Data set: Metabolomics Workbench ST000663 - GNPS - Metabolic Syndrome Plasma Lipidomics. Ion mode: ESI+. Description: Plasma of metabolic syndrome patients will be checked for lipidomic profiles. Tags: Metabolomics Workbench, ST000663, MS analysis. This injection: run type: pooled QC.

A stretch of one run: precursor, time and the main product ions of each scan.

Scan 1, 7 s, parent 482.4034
**+ (up to 5%)** 465.1199
**++ (5 to 25%)** 465.3846 / 133.0866 / 420.0589 / 225.0653 / 89.0606
**+++ (over 25%)** 482.3986 / 283.1748 / 223.0626

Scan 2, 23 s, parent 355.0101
**+ (up to 5%)** 265.0060 / 112.8941 / 311.0146 / 247.0883 / 293.0236 / 272.8319 / 272.7893 / 309.0114 / 201.0883 / 132.0665 / 191.0085 / 180.8908 / 97.0818 / 143.0833 / 278.8665 / 116.8895 / 114.9057 / 310.8254 / 272.8028 / 250.9898 / 213.0154 / 156.0385
**++ (5 to 25%)** 114.8909 / 294.9891 / 247.0961 / 160.0607 / 214.8378 / 198.8648 / 160.9021 / 310.7769 / 262.9949 / 142.0683
**+++ (over 25%)** 355.0093 / 294.9304 / 212.8418 / 196.8633

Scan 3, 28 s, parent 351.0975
**+ (up to 5%)** 217.0270
**++ (5 to 25%)** 307.0213 / 213.0452
**+++ (over 25%)** 351.0975

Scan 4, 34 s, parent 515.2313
**+ (up to 5%)** 238.1022 / 392.9505 / 270.9131 / 380.2271 / 369.0094 / 322.9709 / 302.1322 / 290.8520 / 394.9408 / 221.0771 / 364.1281 / 320.1302 / 264.0837 / 392.9589 / 280.1465 / 278.9418 / 59.0665 / 473.0089 / 453.2348 / 412.8198
**++ (5 to 25%)** 338.1567 / 392.9848 / 320.1467 / 306.1305 / 410.9852 / 332.8535 / 346.1430
**+++ (over 25%)** 515.2279 / 380.2000 / 406.1809

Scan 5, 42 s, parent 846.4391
**+ (up to 5%)** 135.0790 / 397.1973 / 295.1155
**++ (5 to 25%)** 846.4339 / 119.0854 / 281.1370
**+++ (over 25%)** 415.2091 / 432.2359

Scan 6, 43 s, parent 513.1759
**++ (5 to 25%)** 390.9693 / 453.1606 / 124.9926 / 119.0943 / 233.0487 / 478.0949 / 277.0916 / 185.0131
**+++ (over 25%)** 513.1813

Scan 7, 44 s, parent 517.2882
**+ (up to 5%)** 412.9233 / 60.0841
**++ (5 to 25%)** 135.0789 / 415.2078 / 119.0844
**+++ (over 25%)** 517.2877 / 102.1300 / 103.0880 / 103.1320

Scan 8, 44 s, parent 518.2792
**+ (up to 5%)** 103.1300 / 104.0702
**++ (5 to 25%)** 102.1349 / 119.0889 / 477.1468 / 103.0862
**+++ (over 25%)** 518.2798 / 415.2127 / 477.1326

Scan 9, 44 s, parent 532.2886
**+ (up to 5%)** 415.2093
**+++ (over 25%)** 118.0875

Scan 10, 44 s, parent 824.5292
**+ (up to 5%)** 281.1412
**++ (5 to 25%)** 432.2217 / 438.1961 / 824.5198 / 119.0838
**+++ (over 25%)** 415.2078 / 432.2484

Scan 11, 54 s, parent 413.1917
**+ (up to 5%)** 263.1302 / 250.9968
**++ (5 to 25%)** 263.1188 / 105.0734
**+++ (over 25%)** 353.0271 / 279.1167 / 133.0650

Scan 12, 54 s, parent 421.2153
**+ (up to 5%)** 299.0094
**++ (5 to 25%)** 256.9723 / 153.0726 / 300.9967 / 198.9535 / 318.9997 / 319.0583 / 275.0279
**+++ (over 25%)** 421.2140 / 287.1487 / 275.0067 / 256.9989 / 293.0195

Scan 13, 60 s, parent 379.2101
**+ (up to 5%)** 154.9336 / 180.1094 / 274.8887 / 319.1541 / 293.0094 / 275.9861 / 249.0725 / 154.9107 / 274.9694
**++ (5 to 25%)** 258.9630 / 275.0088 / 149.0247 / 276.9655 / 172.9427 / 274.9757 / 258.9424 / 257.0007 / 318.9676 / 318.9946 / 98.9742 / 196.9417 / 214.9831
**+++ (over 25%)** 214.9532 / 256.9647 / 232.9652

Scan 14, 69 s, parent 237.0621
**+ (up to 5%)** 116.9770 / 117.0236 / 219.0474 / 219.0221 / 56.9661 / 177.0754 / 71.9528 / 159.0687 / 134.9829 / 116.9859 / 54.9865 / 88.9380
**++ (5 to 25%)** 159.0344 / 177.0061 / 116.9662 / 219.0854 / 195.0362 / 177.0401 / 219.0585 / 237.0658
**+++ (over 25%)** 98.9758 / 158.9958

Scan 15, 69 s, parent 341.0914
**++ (5 to 25%)** 229.0480 / 158.9957 / 77.0402 / 176.9187
**+++ (over 25%)** 152.0678 / 158.9046 / 218.9212 / 160.9910 / 247.0524 / 219.0163 / 234.9342

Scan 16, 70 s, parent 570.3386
**+ (up to 5%)** 299.1060 / 415.1963 / 412.2166 / 405.9453 / 256.0956
**++ (5 to 25%)** 383.2088 / 104.1093 / 312.1188 / 449.9269
**+++ (over 25%)** 570.3396 / 184.0735 / 553.2580

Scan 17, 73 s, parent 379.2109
**+ (up to 5%)** 274.9710 / 337.0212 / 300.8357 / 258.9728 / 258.9967 / 319.0147 / 300.9887 / 274.9899 / 154.9372 / 179.0971 / 258.9455 / 257.9608 / 250.9728
**++ (5 to 25%)** 149.0208 / 172.9446 / 275.0075 / 257.0075 / 196.9493 / 258.9658 / 318.9977 / 379.2061 / 249.0916
**+++ (over 25%)** 214.9532 / 232.9638 / 256.9660

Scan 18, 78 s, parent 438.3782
**+ (up to 5%)** 403.2807
**++ (5 to 25%)** 255.9790 / 149.0218 / 421.3462 / 421.2455 / 133.0845 / 256.9644 / 89.0618 / 385.3291 / 115.0758 / 177.1080 / 59.0638 / 421.3651 / 274.9724 / 98.9761
**+++ (over 25%)** 239.1484 / 438.3734 / 257.9648 / 403.2594 / 421.1821

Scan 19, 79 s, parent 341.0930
**+ (up to 5%)** 152.0568 / 133.0612
**++ (5 to 25%)** 165.0692 / 207.1038 / 229.0430 / 194.9194
**+++ (over 25%)** 341.0918 / 288.9019

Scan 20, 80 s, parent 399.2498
**+ (up to 5%)** 242.0948 / 59.0616 / 57.0739
**++ (5 to 25%)** 274.9700 / 256.9546 / 98.9750 / 356.9795 / 101.0991
**+++ (over 25%)** 399.2535 / 338.9634 / 199.0721 / 299.1491 / 256.9678

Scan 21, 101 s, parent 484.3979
**+ (up to 5%)** 323.2388
**++ (5 to 25%)** 380.9991 / 257.9204 / 380.0004 / 178.1156 / 285.1889 / 274.9833 / 233.0032 / 285.1782 / 101.0639 / 89.0626
**+++ (over 25%)** 88.1136

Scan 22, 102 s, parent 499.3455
**+ (up to 5%)** 186.0756 / 185.0791 / 104.1036 / 89.0619
**++ (5 to 25%)** 184.0721
**+++ (over 25%)** 499.3442

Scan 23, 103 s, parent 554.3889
**+ (up to 5%)** 104.1105 / 478.3414 / 104.1043
**++ (5 to 25%)** 184.0728 / 355.0654 / 554.3941 / 478.3259 / 371.1013
**+++ (over 25%)** 496.3388

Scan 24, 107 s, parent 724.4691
**+ (up to 5%)** 481.9426 / 706.4680
**+++ (over 25%)** 724.4596 / 688.4515 / 184.0729

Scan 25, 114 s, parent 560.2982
**++ (5 to 25%)** 504.3026 / 393.9313 / 180.9485 / 500.2129
**+++ (over 25%)** 560.3046

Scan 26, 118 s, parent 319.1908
**++ (5 to 25%)** 154.9337 / 258.9947 / 196.9440 / 172.9440 / 110.9752 / 234.9584 / 56.9657 / 216.9507 / 240.9819
**+++ (over 25%)** 214.9525 / 258.9600

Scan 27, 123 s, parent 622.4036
**+ (up to 5%)** 499.9702
**++ (5 to 25%)** 560.3142 / 457.9719
**+++ (over 25%)** 622.4011 / 184.0720

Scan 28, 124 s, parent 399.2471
**+ (up to 5%)** 101.0935 / 180.9733 / 55.0546 / 98.9801 / 317.7166
**++ (5 to 25%)** 256.9647 / 299.1648 / 381.3073 / 338.9791 / 199.0740 / 356.9674 / 274.9781
**+++ (over 25%)** 399.2423 / 338.9607

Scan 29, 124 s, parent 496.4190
**++ (5 to 25%)** 177.1106 / 104.1101 / 133.1000 / 239.1512
**+++ (over 25%)** 283.1759 / 479.3860 / 184.0730 / 496.4121 / 89.0614 / 479.4195

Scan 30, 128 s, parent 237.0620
**+ (up to 5%)** 56.9654 / 88.9351 / 71.9547 / 176.9387 / 157.0533 / 219.0454 / 135.1143 / 116.9986 / 152.9890 / 134.9757
**++ (5 to 25%)** 195.0354 / 116.9684 / 159.0313 / 177.0062 / 177.0448 / 116.9888 / 219.0929 / 219.0588 / 54.9880
**+++ (over 25%)** 98.9756 / 158.9963

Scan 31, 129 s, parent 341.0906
**+ (up to 5%)** 172.9412 / 172.9895 / 98.9744 / 254.9422 / 107.0481 / 236.9573 / 165.0658 / 322.8615 / 296.9487 / 281.0504 / 247.0484 / 219.0627 / 214.9545 / 159.0307
**++ (5 to 25%)** 229.0358 / 158.9925 / 152.0613 / 165.0756 / 167.0857 / 274.9897 / 172.9793 / 158.9015 / 233.0521
**+++ (over 25%)** 341.0906

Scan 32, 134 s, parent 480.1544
**+ (up to 5%)** 226.9084
**++ (5 to 25%)** 225.0023 / 355.0696 / 167.0558 / 419.9407 / 149.0465 / 281.0764
**+++ (over 25%)** 223.0619 / 281.0494 / 207.0302 / 371.1035 / 463.1208 / 299.0584 / 297.0828 / 225.0404

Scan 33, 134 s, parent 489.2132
**+ (up to 5%)** 175.0066
**++ (5 to 25%)** 147.0258
**+++ (over 25%)** 377.0923 / 489.2113 / 321.0240 / 433.1465

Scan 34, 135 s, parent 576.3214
**+ (up to 5%)** 307.1110 / 133.0611 / 263.1267 / 412.1611 / 411.1781 / 135.0774
**++ (5 to 25%)** 397.1982 / 119.0840 / 88.1129 / 531.2715
**+++ (over 25%)** 576.3257

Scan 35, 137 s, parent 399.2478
**+ (up to 5%)** 173.0432
**++ (5 to 25%)** 299.1510 / 199.0705 / 299.1703 / 101.0950 / 98.9850 / 381.3119 / 294.9803 / 256.9649
**+++ (over 25%)** 399.2463 / 338.9614

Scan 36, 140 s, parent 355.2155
**+ (up to 5%)** 294.9449 / 255.1355 / 331.2129 / 208.9172 / 174.8770 / 234.8952 / 232.9592 / 199.0648 / 130.9377 / 299.1689 / 338.1699 / 313.1613 / 101.0958 / 151.0658 / 252.9007 / 247.0523 / 214.9555 / 190.8954 / 266.9964 / 162.9340 / 337.0923 / 294.9171 / 229.0379 / 193.9170
**++ (5 to 25%)** 337.2504 / 250.9637 / 190.9092
**+++ (over 25%)** 295.1935 / 313.2029 / 355.2186

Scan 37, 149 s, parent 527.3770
**+ (up to 5%)** 186.0729 / 185.0830 / 185.0733 / 328.2047 / 524.3682 / 379.2014 / 104.1063 / 397.2152 / 378.9720 / 343.3064 / 186.0810 / 104.1117 / 87.0964
**++ (5 to 25%)** 509.3745 / 184.0722
**+++ (over 25%)** 527.3812

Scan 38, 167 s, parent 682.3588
**+ (up to 5%)** 581.2527 / 481.9696
**++ (5 to 25%)** 516.0292
**+++ (over 25%)** 682.3568 / 637.2889

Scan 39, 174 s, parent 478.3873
**++ (5 to 25%)** 461.2773 / 100.1127
**+++ (over 25%)** 88.1143

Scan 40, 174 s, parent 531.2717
**+ (up to 5%)** 135.0780
**++ (5 to 25%)** 263.1267
**+++ (over 25%)** 119.0857
